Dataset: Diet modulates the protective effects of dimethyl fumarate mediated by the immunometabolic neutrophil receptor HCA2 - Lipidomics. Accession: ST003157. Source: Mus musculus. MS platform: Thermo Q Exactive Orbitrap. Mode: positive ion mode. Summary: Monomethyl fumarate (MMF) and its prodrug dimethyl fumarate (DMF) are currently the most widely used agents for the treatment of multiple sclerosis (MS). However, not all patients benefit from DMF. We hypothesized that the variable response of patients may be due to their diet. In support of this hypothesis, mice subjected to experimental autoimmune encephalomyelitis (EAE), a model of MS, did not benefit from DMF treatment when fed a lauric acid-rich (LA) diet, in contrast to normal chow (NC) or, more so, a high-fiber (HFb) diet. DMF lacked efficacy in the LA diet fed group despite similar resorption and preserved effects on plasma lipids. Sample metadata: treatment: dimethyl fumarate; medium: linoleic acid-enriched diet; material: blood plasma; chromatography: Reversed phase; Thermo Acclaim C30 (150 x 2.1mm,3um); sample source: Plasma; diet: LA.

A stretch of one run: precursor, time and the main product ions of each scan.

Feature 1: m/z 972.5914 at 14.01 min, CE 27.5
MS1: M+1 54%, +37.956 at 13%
86.097;268 91.950;1000 146.983;812
208.951;222 231.877;227 345.815;230
354.245;265 653.548;839 753.673;237
836.612;292

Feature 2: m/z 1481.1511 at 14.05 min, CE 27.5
133.836;160 137.154;192 146.982;634
341.302;179 357.358;160 403.862;176
653.549;1000 777.539;458 836.601;312

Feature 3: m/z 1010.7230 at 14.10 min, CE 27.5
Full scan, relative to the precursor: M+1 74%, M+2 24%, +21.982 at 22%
91.055;205 91.948;661 91.954;910
219.176;287 344.004;222 651.538;1000
663.219;240 874.577;285

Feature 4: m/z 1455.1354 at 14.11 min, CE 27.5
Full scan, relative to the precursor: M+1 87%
105.914;297 146.982;1000 627.532;846
746.918;419 751.521;389 842.654;338
930.429;326 1041.923;351 1174.770;343

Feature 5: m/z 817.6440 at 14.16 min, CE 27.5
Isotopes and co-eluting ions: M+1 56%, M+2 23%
86.097;56 91.952;103 125.001;33
184.074;1000 185.077;269 186.078;166
341.741;40 375.758;36

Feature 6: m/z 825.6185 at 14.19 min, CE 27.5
86.097;95 146.982;218 184.074;1000
185.077;74 620.572;41 642.555;87
766.549;22

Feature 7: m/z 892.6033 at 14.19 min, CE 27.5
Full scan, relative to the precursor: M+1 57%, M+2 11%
86.097;364 91.954;161 95.086;50
146.982;1000 184.074;505 555.170;58
619.569;261 641.551;778 765.546;359
824.618;303

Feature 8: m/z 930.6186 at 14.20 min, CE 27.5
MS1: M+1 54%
86.097;314 91.952;223 146.982;844
230.219;60 646.282;69 657.582;201
679.566;1000 746.375;68 803.554;450
862.627;200

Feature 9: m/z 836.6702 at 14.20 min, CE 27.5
86.097;442 91.953;76 146.982;1000
184.074;729 222.015;56 357.071;30
493.264;29 631.563;123 653.535;441
777.572;101

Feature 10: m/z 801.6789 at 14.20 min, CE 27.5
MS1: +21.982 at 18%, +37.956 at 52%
86.097;36 91.953;36 184.074;1000
185.077;166 186.078;69

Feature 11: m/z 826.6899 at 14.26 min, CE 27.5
86.097;96 91.953;40 120.967;54
146.982;158 164.009;39 184.074;1000
185.078;158 186.079;33 643.564;71
685.556;26

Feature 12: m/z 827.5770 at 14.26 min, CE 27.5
86.097;130 91.951;239 120.967;140
146.983;122 184.074;1000 185.078;198
186.077;91 644.582;143 686.558;90
784.531;81

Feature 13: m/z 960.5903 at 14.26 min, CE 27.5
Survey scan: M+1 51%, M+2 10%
86.097;385 91.949;790 91.955;467
146.983;1000 316.326;231 525.047;243
619.567;383 641.550;679 765.536;501
824.619;329

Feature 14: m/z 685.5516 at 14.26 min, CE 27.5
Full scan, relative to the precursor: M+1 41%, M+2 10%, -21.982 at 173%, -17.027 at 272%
70.558;232 71.513;194 72.392;209
86.236;234 91.901;264 91.951;1000
95.423;244 104.361;296 165.359;290
355.799;276

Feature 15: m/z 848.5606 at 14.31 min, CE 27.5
86.097;48 184.074;1000

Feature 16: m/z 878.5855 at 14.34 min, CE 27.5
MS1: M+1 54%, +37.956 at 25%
86.097;227 91.949;210 91.955;148
146.982;610 184.074;1000 605.553;130
627.528;359 751.522;229 810.595;148

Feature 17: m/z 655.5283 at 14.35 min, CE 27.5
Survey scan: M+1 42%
82.042;247 91.950;304 189.862;245
492.252;289 655.526;1000

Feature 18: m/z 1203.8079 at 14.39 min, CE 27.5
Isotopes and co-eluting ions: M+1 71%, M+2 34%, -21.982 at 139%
91.948;79 91.953;252 112.033;75
216.157;72 289.744;70 345.080;75
662.472;72 663.285;83 1000.725;90
1203.813;1000

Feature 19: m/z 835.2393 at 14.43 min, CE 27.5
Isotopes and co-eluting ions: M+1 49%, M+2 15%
91.058;626 91.953;363 167.056;448
184.074;1000 239.095;534 299.064;495
355.069;553 356.071;535 357.070;426
652.601;401

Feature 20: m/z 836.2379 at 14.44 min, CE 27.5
86.097;216 91.058;159 91.952;257
146.982;332 184.074;1000 239.097;95
356.069;94 357.071;199 652.599;228
653.537;106

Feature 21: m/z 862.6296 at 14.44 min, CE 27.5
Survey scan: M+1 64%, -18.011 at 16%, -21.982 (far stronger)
86.097;382 91.950;265 146.982;1000
184.074;278 222.015;140 283.199;102
529.794;93 657.582;164 679.566;774
862.623;99

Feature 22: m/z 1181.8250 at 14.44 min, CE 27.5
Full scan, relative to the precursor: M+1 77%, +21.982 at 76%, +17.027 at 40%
91.949;446 91.954;313 144.066;284
186.077;500 204.087;992 282.280;420
582.431;226 618.627;271 636.632;1000
654.636;272

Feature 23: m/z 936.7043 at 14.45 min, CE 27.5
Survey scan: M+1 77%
75.881;87 91.948;162 91.954;260
142.027;85 160.170;81 219.175;125
481.348;90 577.523;1000 686.057;101
800.543;108

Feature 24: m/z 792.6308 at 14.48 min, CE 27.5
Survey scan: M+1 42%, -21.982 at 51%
60.945;26 88.070;52 91.949;98
184.074;795 185.080;32 584.243;35
792.635;1000

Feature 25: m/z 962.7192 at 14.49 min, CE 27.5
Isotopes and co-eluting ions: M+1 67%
91.952;514 100.998;104 135.118;154
273.904;123 603.535;1000 826.571;207
831.671;111

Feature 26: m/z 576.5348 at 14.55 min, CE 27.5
51.007;313 91.949;1000 91.954;428
106.028;424 106.874;411 122.945;432
128.995;410 137.113;395

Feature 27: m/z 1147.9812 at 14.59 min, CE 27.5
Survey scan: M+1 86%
85.040;33 91.949;51 91.954;50
95.935;30 553.462;280 617.514;1000
836.939;37 873.987;31 905.525;30
977.678;30

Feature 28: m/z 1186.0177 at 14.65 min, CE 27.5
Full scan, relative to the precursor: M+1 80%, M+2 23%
91.954;1000 174.215;193 308.375;210
402.179;253 443.340;220 542.702;223
575.498;429 581.777;253 633.506;534
942.932;249

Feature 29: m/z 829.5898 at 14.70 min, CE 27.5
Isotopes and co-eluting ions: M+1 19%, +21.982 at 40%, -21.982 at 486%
86.097;33 91.950;55 91.955;22
120.966;23 164.009;33 184.074;1000
185.078;87 688.570;26 786.551;34

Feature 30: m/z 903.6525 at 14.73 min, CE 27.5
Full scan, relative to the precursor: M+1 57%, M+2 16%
86.097;214 91.952;26 146.982;149
652.602;1000 776.595;587 835.669;128

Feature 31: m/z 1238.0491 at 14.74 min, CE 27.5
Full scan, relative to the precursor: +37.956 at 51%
91.954;1000 410.317;418 617.513;467
643.530;959 652.606;597 653.603;344

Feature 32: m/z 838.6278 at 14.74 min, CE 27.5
86.097;382 87.100;75 146.982;416
148.987;43 184.074;333 653.608;242
654.609;361 655.614;1000 778.600;64
779.607;368

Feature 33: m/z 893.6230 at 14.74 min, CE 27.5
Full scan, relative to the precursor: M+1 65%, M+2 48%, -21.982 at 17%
86.097;190 91.952;172 146.983;141
184.074;1000 185.078;124 464.982;60
652.511;63 652.603;565 776.595;469
835.663;142

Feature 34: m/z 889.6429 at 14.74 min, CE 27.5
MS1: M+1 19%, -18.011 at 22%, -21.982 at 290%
86.097;437 91.951;1000 113.968;263
146.982;489 184.074;274 336.773;280
453.416;299 638.589;461 706.583;692
782.771;324

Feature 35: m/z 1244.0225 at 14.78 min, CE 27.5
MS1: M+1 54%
86.097;184 91.952;169 146.982;198
633.509;1000 652.603;624 653.606;791
654.609;363 776.596;320 777.600;435
778.600;269

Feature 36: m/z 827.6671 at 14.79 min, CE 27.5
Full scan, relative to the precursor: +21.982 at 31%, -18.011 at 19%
86.097;29 91.952;32 184.074;1000
185.078;182 186.078;73

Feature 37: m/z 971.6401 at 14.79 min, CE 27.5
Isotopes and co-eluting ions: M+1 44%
86.097;181 91.949;156 91.955;127
146.982;123 164.095;79 652.602;1000
696.725;92 710.532;90 776.595;468
835.663;132

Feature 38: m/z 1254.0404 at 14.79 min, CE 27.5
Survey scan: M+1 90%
91.953;972 107.023;331 372.978;425
478.222;321 521.891;368 633.509;1000
643.525;800 986.712;449

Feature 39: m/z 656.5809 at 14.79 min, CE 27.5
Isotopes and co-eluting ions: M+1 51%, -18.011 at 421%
57.054;179 91.953;1000 257.216;238
410.493;264 445.320;239

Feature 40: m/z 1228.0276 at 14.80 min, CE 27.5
91.950;1000 111.069;253 207.255;225
371.080;241 655.132;282 1156.336;338

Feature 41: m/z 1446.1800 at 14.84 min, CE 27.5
146.982;67 652.603;1000 776.458;34
776.595;642 835.670;210

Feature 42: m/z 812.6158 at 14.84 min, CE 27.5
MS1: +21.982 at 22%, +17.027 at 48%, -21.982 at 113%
86.097;47 91.952;21 184.074;1000

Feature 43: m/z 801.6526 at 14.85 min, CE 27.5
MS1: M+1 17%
86.097;29 184.074;1000 185.078;139
186.079;24

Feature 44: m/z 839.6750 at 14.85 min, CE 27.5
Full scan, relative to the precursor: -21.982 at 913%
86.097;256 91.948;60 91.953;117
146.982;709 184.074;1000 634.585;118
654.610;191 655.609;112 656.603;233
780.597;92

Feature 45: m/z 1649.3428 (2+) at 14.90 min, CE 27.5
652.602;900 653.606;521 776.595;1000
777.599;679 778.603;20 835.669;663
836.672;486

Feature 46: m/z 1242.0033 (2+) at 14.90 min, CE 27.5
652.602;1000 653.606;288 776.595;914
777.598;278 835.669;522 836.672;173

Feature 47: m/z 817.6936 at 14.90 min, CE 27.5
86.097;38 184.074;1000 185.077;148
186.079;35

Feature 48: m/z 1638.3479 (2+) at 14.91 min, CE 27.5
652.602;912 653.604;382 654.615;98
776.594;1000 777.599;558 778.603;90
835.669;763 836.677;483 837.674;78
2729.654;90

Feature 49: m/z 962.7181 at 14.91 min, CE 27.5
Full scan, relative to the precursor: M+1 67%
67.059;46 81.070;68 85.102;41
91.948;41 91.954;45 95.086;77
109.102;39 142.027;63 219.175;221
603.536;1000

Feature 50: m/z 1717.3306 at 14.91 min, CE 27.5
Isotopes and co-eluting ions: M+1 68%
146.982;65 464.921;34 652.602;1000
652.711;48 653.605;457 653.706;31
776.595;956 777.600;377 835.669;440
836.677;248

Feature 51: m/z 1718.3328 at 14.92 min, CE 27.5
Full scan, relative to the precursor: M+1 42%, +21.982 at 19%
652.603;1000 653.607;923 654.613;205
776.594;779 777.601;711 778.603;122
812.886;71 835.663;423 836.675;452
837.674;104

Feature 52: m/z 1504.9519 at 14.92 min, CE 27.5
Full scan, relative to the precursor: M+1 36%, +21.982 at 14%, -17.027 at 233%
126.056;277 138.055;173 144.066;209
186.077;544 187.080;174 204.087;1000
205.091;301 264.269;539 265.273;340
290.088;98

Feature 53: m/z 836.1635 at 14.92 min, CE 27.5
86.097;270 91.948;28 91.954;44
146.982;242 612.607;26 652.602;1000
653.606;248 776.597;308 777.595;52

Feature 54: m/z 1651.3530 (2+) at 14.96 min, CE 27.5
652.602;872 653.606;581 654.609;286
776.595;1000 777.598;636 778.602;420
835.669;649 836.673;413 837.676;309
838.636;310

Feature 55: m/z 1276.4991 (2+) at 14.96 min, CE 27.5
198.090;22 652.602;929 653.607;254
776.595;1000 777.599;299 835.669;687
836.670;224 1207.683;21 2190.834;24

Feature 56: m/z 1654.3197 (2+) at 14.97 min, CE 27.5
652.602;867 653.606;938 655.560;483
776.601;1000 777.597;812 778.599;551
835.668;519 836.674;767 837.681;399
838.627;670

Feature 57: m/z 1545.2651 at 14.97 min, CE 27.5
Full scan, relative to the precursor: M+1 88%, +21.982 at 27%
184.074;1000 323.784;44 462.017;52
652.599;91 653.600;77 776.604;78
1074.248;64 1253.375;68 1344.700;81
1363.173;63

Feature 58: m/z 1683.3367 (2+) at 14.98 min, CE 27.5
422.550;64 593.000;69 652.603;870
653.608;292 776.594;1000 777.596;349
778.610;81 835.669;808 836.673;353
2183.423;89

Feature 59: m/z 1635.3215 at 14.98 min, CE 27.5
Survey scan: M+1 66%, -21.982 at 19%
146.982;115 184.074;262 251.210;74
382.623;112 652.603;1000 653.607;235
776.597;772 777.606;105 835.670;213
1293.002;101

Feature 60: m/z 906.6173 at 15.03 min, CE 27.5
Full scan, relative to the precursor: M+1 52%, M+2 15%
86.097;332 91.953;126 146.982;1000
188.010;43 309.915;43 471.920;41
633.584;250 655.564;605 779.557;234
838.634;287
